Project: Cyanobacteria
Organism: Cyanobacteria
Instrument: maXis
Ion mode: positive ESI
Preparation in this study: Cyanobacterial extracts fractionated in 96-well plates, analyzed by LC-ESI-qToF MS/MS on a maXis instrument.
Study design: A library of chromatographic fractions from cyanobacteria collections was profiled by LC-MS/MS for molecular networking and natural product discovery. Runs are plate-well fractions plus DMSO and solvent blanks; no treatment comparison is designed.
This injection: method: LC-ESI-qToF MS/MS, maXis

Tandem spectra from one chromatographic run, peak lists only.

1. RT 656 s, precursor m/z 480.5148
strong (>30%): 441.298 480.514
medium (5-30%): 107.970 124.117 127.147 129.990 149.023 158.966 205.047 226.954 250.221 256.267 284.287 298.176 316.262 364.314 379.183 398.181 411.233 435.325 442.307 474.826

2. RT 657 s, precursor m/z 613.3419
strong (>30%): 613.342
medium (5-30%): 108.090 129.988 136.115 226.958 252.875 261.171 282.314 283.258 291.227 300.984 329.238 362.929 429.262 533.307 566.896 576.379 592.817 610.326 610.572 611.406 611.669

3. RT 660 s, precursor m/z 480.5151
strong (>30%): 480.515
medium (5-30%): 102.088 196.938 209.042 226.952 242.288 256.268 276.160 284.292 298.320 328.790 333.084 441.296 442.300 453.724 478.807
weak (<5%): 228.264 250.189 286.295 413.262 439.462 477.286

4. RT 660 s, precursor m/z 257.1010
strong (>30%): 257.104
medium (5-30%): 115.969 120.991 189.083 214.123 225.139 228.875 233.911 237.111 239.153

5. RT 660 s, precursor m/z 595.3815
strong (>30%): 595.384
medium (5-30%): 158.966 173.087 176.085 184.886 199.092 252.880 254.282 268.279 283.216 314.167 320.861 362.931 496.572 509.441 521.292 525.285 537.909 551.827 592.369 592.642 592.686

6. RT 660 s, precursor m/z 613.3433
strong (>30%): 613.341
medium (5-30%): 178.085 188.974 207.030 226.947 230.927 265.113 268.305 281.133 283.253 297.819 298.159 300.991 421.230 437.162 438.261 458.830 473.842 546.473 576.345 606.375 611.407

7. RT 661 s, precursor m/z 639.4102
strong (>30%): 639.409
medium (5-30%): 158.964 162.917 166.092 255.086 265.956 311.294 362.951 379.253 430.916 435.225 449.200 466.902 507.131 523.344 556.265 569.314 573.325 602.651 637.357 637.402 637.494

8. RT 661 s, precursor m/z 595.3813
strong (>30%): 320.864 525.291 595.381
medium (5-30%): 158.965 184.887 200.085 226.949 256.968 304.152 345.238 361.312 362.943 363.938 462.320 462.354 493.553 494.322 495.846 509.254 550.636 592.659 593.372

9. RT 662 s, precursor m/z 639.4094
strong (>30%): 639.412
medium (5-30%): 120.984 127.113 144.091 185.025 227.067 283.263 284.286 297.936 311.291 362.935 557.255 569.312 570.317 573.249 573.856 607.891 609.432 621.678 637.393 637.439 637.534

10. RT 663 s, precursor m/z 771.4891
strong (>30%): 226.953 771.487
medium (5-30%): 129.992 130.056 136.114 156.986 158.963 159.968 227.202 294.940 325.055 353.227 362.931 430.911 498.911 523.608 566.894 567.898 634.873 702.867 703.867 769.477

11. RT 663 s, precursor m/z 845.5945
strong (>30%): 845.599
medium (5-30%): 195.136 243.951 250.895 273.188 281.000 337.059 359.109 362.930 366.140 427.280 455.314 521.893 536.277 583.872 597.264 608.880 661.454 667.842 838.845 843.506 843.625

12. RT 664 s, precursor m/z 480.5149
strong (>30%): 480.513
medium (5-30%): 226.952 228.232 256.266 257.267 441.295
weak (<5%): 217.107 230.244 254.136 284.292 294.319 326.340 335.296 364.914 382.402 416.094 437.336 442.299 446.789 477.793 478.323 478.493

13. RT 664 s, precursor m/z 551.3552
strong (>30%): 551.355
medium (5-30%): 129.983 137.122 215.085 244.919 271.090 271.145 282.319 441.220 460.383 464.512 481.264 497.278 498.295 499.288 507.825 518.845 534.489 548.610 549.007 549.340 549.478

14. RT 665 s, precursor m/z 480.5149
strong (>30%): 480.513
medium (5-30%): 256.262 441.299
weak (<5%): 137.133 199.139 228.229 257.271 271.329 276.930 312.078 326.063 326.332 405.184 414.322 440.768 442.312 443.301 458.313 464.384 477.417 478.511 478.789

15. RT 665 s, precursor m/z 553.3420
strong (>30%): 497.278 551.353
medium (5-30%): 216.096 235.052 335.193 441.220 442.214 498.281 499.285 537.022 550.629 551.412 551.634 551.841
weak (<5%): 122.101 169.199 254.063 254.279 255.283 299.314 459.238 519.321

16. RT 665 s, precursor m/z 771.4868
strong (>30%): 226.952 771.485
medium (5-30%): 129.987 158.963 227.958 252.875 265.956 362.922 364.891 364.929 373.153 381.266 430.915 498.898 499.894 543.234 566.890 591.324 613.727 634.871 688.285 701.385

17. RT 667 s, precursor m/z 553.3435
strong (>30%): 497.278 498.281 551.355
medium (5-30%): 199.091 235.174 282.318 284.291 287.141 371.228 377.374 420.898 441.217 467.199 475.007 492.538 499.283 508.541 509.546 550.621 551.274 551.625 553.344

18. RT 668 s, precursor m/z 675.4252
strong (>30%): 675.425
medium (5-30%): 158.962 163.114 226.951 228.959 257.098 268.882 291.240 320.901 322.207 362.930 399.881 401.936 430.912 445.977 507.299 607.388 612.456 671.391 672.419 673.375 673.620

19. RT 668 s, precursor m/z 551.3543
strong (>30%): 481.264 551.350
medium (5-30%): 95.104 155.076 158.966 205.161 215.082 217.109 254.142 277.106 298.313 303.145 347.897 425.213 427.247 465.246 484.309 497.275 498.280 508.555 548.670 549.354

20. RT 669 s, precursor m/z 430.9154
strong (>30%): 226.952
medium (5-30%): 149.025 158.965 159.972 177.113 320.867 362.920 415.253 429.317 429.385
weak (<5%): 90.977 121.133 141.172 428.392 429.238

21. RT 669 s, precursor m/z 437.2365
strong (>30%): 437.235
medium (5-30%): 184.886 185.883 199.106 214.254 258.281 331.179 434.290 434.518 435.213
weak (<5%): 132.986 146.827 206.094 242.836 252.872 271.129 339.745 376.185 394.416

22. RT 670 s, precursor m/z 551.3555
strong (>30%): 551.355
medium (5-30%): 170.091 226.949 289.693 301.170 366.432 388.180 451.225 464.131 477.788 481.258 482.268 485.291 488.774 508.542 535.556 548.560 548.866 549.351 549.409 549.442 549.584

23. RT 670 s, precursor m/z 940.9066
strong (>30%): 494.565 522.597
medium (5-30%): 91.044 133.087 161.097 197.976 226.952 265.966 293.101 377.235 469.036 476.905 491.691 495.561 498.900 523.603 545.765 673.908 766.857 770.857 771.474 774.465

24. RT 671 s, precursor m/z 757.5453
strong (>30%): 226.952 757.534
medium (5-30%): 75.930 133.087 213.093 243.943 265.959 362.925 378.900 379.042 401.259 407.298 430.904 494.581 516.991 566.888 592.819 622.902 686.437 712.364 754.564 755.454

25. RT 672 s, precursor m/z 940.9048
strong (>30%): 226.951 494.566 522.594 523.596
medium (5-30%): 158.960 220.988 265.962 287.114 362.924 378.957 425.927 430.916 495.575 524.606 524.827 528.934 530.841 539.625 578.251 605.897 634.888 702.861

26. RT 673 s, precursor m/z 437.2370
strong (>30%): 437.236
medium (5-30%): 119.085 252.875 301.968 305.955 371.163 421.339 435.198
weak (<5%): 150.025 184.887 228.956 261.116 291.189 320.861 321.868 336.119 353.001 374.260 393.803 434.219 434.294 435.265

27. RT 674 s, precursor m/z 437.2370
strong (>30%): 437.236
medium (5-30%): 133.085 184.884 199.176 214.254 226.949 242.288 252.872 269.323 301.778 326.772 347.167 371.158 422.296
weak (<5%): 300.970 320.857 347.252 388.843 435.212

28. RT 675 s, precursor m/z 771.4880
strong (>30%): 226.951 430.913 498.904 771.488
medium (5-30%): 129.995 158.966 177.124 320.873 333.200 333.952 362.927 364.887 431.932 458.412 494.578 517.391 555.273 566.888 569.314 634.876 767.537 769.463

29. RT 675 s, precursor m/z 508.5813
strong (>30%): 508.581
medium (5-30%): 165.101 201.105 232.129 268.298 287.148 297.156 299.115 300.977 306.887 346.792 371.172 381.193 417.240 441.296 442.298 465.229 469.331 477.793 504.806 505.306 506.556

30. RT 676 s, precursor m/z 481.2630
strong (>30%): 481.263
medium (5-30%): 139.068 140.140 200.110 213.887 228.232 232.090 254.292 256.264 257.153 284.294 441.299 442.308 478.269 478.776 479.245
weak (<5%): 257.270 280.187 291.250 407.191 463.013 478.158

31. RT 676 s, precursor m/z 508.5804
strong (>30%): 508.584
medium (5-30%): 142.062 254.289 256.299 270.319 304.973 308.890 315.152 317.123 319.015 371.150 383.976 400.822 437.237 440.948 441.296 453.792 456.858 469.325 475.810 505.343 506.565

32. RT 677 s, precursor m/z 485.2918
strong (>30%): 482.263 485.290
medium (5-30%): 197.975 226.954 263.130 314.167 332.201 352.804 363.945 385.206 395.235 419.459 440.379 441.295 442.299 462.889 482.521 482.811 483.265 483.305 483.456 483.538

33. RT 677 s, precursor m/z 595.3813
strong (>30%): 595.384
medium (5-30%): 122.837 151.073 158.961 187.156 216.096 226.951 275.109 283.283 296.327 310.305 312.324 320.867 324.945 362.922 375.209 416.809 456.835 469.253 472.924 510.258 525.288

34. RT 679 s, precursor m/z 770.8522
strong (>30%): 226.951 362.922 498.903 566.889
medium (5-30%): 111.037 158.964 161.049 173.082 227.962 308.950 339.243 347.226 363.930 371.249 401.936 430.909 495.579 499.902 634.890 702.870 724.422 767.575

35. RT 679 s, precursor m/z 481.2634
strong (>30%): 481.265
medium (5-30%): 144.069 225.231 226.957 228.227 232.130 254.289 255.283 291.220 297.757 353.283 405.863 413.246 441.295 441.379 465.487 475.316 475.720 478.788 479.221 479.255 479.360

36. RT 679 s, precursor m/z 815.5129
strong (>30%): 226.951 815.513
medium (5-30%): 170.203 198.954 251.144 270.975 336.923 362.926 406.942 427.997 456.838 458.941 459.286 485.287 567.388 624.748 677.798 707.487 748.534 811.571 813.502 813.967

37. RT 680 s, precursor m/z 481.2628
strong (>30%): 481.263
medium (5-30%): 141.130 230.292 256.282 438.468 441.298 463.474 478.329 478.788
weak (<5%): 109.099 195.126 207.061 243.941 258.283 271.151 287.111 298.990 355.249 415.258 440.259 462.506 479.360

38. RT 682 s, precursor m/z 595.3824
strong (>30%): 595.380
medium (5-30%): 111.045 158.966 174.085 226.950 243.115 252.881 264.099 265.968 294.934 320.869 336.291 362.925 468.178 515.355 525.281 528.284 531.345 547.309 592.482 593.361 593.645

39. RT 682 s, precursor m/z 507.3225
strong (>30%): 507.326
medium (5-30%): 165.008 173.079 184.102 226.955 232.129 232.894 254.285 286.810 287.148 291.199 370.313 381.176 437.233 439.227 439.949 441.295 463.264 504.281 505.329 505.409 505.543

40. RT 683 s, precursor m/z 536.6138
strong (>30%): 265.962 536.609
medium (5-30%): 105.069 131.159 153.056 197.990 198.957 226.952 238.261 256.273 262.869 332.151 368.328 387.150 421.896 446.347 456.679 493.419 494.534 519.566 533.368 534.330

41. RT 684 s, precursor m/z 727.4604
strong (>30%): 727.461
medium (5-30%): 123.094 158.962 191.862 202.991 226.949 265.961 296.164 311.264 320.877 345.728 388.849 458.956 583.869 645.309 657.352 677.792 685.429 686.439 693.431 723.488 725.464

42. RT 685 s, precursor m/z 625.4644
strong (>30%): 623.375 625.465
medium (5-30%): 158.962 187.112 226.960 227.131 255.104 282.318 284.805 340.361 420.883 442.323 455.245 487.357 488.773 555.431 556.759 584.576 598.390 622.226 623.294 623.518

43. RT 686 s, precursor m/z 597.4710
strong (>30%): 595.380 597.469
medium (5-30%): 158.964 192.072 199.094 226.952 232.973 254.285 282.319 282.824 362.930 376.204 377.181 430.919 497.281 534.322 546.304 553.464 555.462 594.655 595.503 595.857

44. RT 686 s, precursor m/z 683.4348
strong (>30%): 683.432
medium (5-30%): 129.985 132.986 156.079 158.966 226.949 245.108 265.969 273.187 277.099 303.135 307.283 327.257 342.023 346.777 391.201 438.502 613.342 679.530
weak (<5%): 300.076 680.542 681.223

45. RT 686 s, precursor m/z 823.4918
strong (>30%): 226.952 823.489
medium (5-30%): 136.073 217.144 226.910 241.136 265.959 267.962 366.184 412.367 421.241 430.915 433.281 465.297 467.264 468.273 469.262 473.311 475.259 487.275 505.284 821.506

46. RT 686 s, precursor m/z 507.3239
strong (>30%): 437.234 441.294 469.328 507.321
medium (5-30%): 166.089 184.892 199.097 200.955 233.043 284.302 304.983 362.926 402.996 435.193 438.233 442.265 442.311 462.288 464.178 504.282 505.307 505.338

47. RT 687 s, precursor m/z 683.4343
strong (>30%): 683.433
medium (5-30%): 219.177 226.954 258.159 282.286 297.280 298.200 305.179 315.201 359.052 362.927 494.560 614.902 680.419 681.435 681.559
weak (<5%): 113.096 202.955 295.262 345.123 517.323 597.332

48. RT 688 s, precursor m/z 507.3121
strong (>30%): 128.969 226.949 232.096 254.943 265.959 300.998 302.990 343.137 436.205 437.239 438.237 441.296 442.290 460.327 468.192 469.080 491.339 504.315 504.391 504.663 505.291 505.310

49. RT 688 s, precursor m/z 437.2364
strong (>30%): 437.237
medium (5-30%): 200.107 310.688 371.180 435.353
weak (<5%): 133.090 184.887 221.970 231.993 294.808 299.901 320.863 321.873 372.189 376.205 384.394 392.289 434.233 434.283 435.183 435.218 435.312

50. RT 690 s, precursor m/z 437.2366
strong (>30%): 437.234
medium (5-30%): 172.120 188.990 434.281 435.233 435.370
weak (<5%): 106.953 109.004 252.044 298.242 303.153 320.868 371.166 374.316 375.283 393.369 394.955 403.353 434.212 434.353 435.294

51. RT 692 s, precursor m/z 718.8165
strong (>30%): 226.949 718.816
medium (5-30%): 133.984 158.967 243.938 283.256 305.165 320.862 326.268 347.778 352.355 352.897 390.320 430.912 466.526 498.906 669.415 702.777 715.225 715.418 715.564 716.798

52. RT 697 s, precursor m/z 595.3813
strong (>30%): 595.379
medium (5-30%): 93.870 121.111 156.075 158.970 186.087 226.950 231.067 265.969 283.323 296.327 347.175 355.220 423.287 428.417 430.919 525.289 526.309 527.313 553.447 584.319 593.357

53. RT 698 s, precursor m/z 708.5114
strong (>30%): 495.268 496.271 551.330 663.454 708.510
medium (5-30%): 167.009 226.955 265.100 265.960 320.111 439.200 440.211 552.332 553.355 607.390 608.397 639.403 664.453 665.462 705.500 705.535 706.529

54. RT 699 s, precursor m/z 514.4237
strong (>30%): 514.423
medium (5-30%): 122.097 129.988 132.989 133.101 158.964 174.933 226.956 228.138 239.255 307.120 310.032 310.832 362.917 379.908 430.921 448.364 473.093 483.317 485.783 511.843 512.311

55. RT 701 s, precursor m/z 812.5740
strong (>30%): 150.128
medium (5-30%): 151.131 226.954
weak (<5%): 135.104 148.114

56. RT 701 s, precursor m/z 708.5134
strong (>30%): 495.266 551.327 663.452 664.455 708.510
medium (5-30%): 439.204 440.208 496.267 497.270 552.330 607.390 608.391 665.457
weak (<5%): 383.142

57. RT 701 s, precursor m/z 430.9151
strong (>30%): 226.953
medium (5-30%): 158.966 184.887 186.886 216.925 220.147 227.951 265.972 267.051 292.961 293.216 305.120 311.292 327.199 362.930 367.961 416.260 428.270 429.166 429.231 429.315
weak (<5%): 347.953

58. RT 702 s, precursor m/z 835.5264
strong (>30%): 173.078 226.952
medium (5-30%): 129.988 158.965 174.081 362.925 430.909 498.901 566.888 634.872 685.440 702.867
weak (<5%): 132.823 771.478

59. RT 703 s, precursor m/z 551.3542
strong (>30%): 551.355
medium (5-30%): 129.988 155.069 254.136 265.967 297.304 313.173 342.705 345.094 399.166 466.243 469.942 481.262 482.259 486.898 506.525 508.529 519.317 519.848 535.483 537.521 548.366

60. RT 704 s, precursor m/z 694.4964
strong (>30%): 226.954 495.269 551.329 607.388 663.456 664.465 694.489
medium (5-30%): 209.044 216.930 218.923 277.173 311.300 362.188 383.128 439.206 496.272 525.290 552.326 665.461 666.111 690.782 692.665

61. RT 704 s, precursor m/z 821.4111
strong (>30%): 685.437 686.449
medium (5-30%): 156.142 158.153 158.968 162.126 206.121 226.905 226.953 270.976 283.270 295.191 362.935 485.797 488.838 563.451 606.905 677.993 685.247 818.503 818.568 819.587

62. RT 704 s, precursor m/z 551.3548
strong (>30%): 481.265 551.356
medium (5-30%): 199.092 208.074 242.939 243.119 254.294 255.293 264.201 282.308 282.343 283.274 310.306 311.306 361.861 464.523 486.442 503.251 503.387 504.530 531.591 540.327

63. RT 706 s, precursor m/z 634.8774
strong (>30%): 158.966 226.951 362.927 430.915
medium (5-30%): 140.084 158.927 221.122 265.966 283.273 287.148 342.175 363.927 364.944 498.902 499.899 565.346 565.431 566.893 569.304 591.315 598.421 631.434
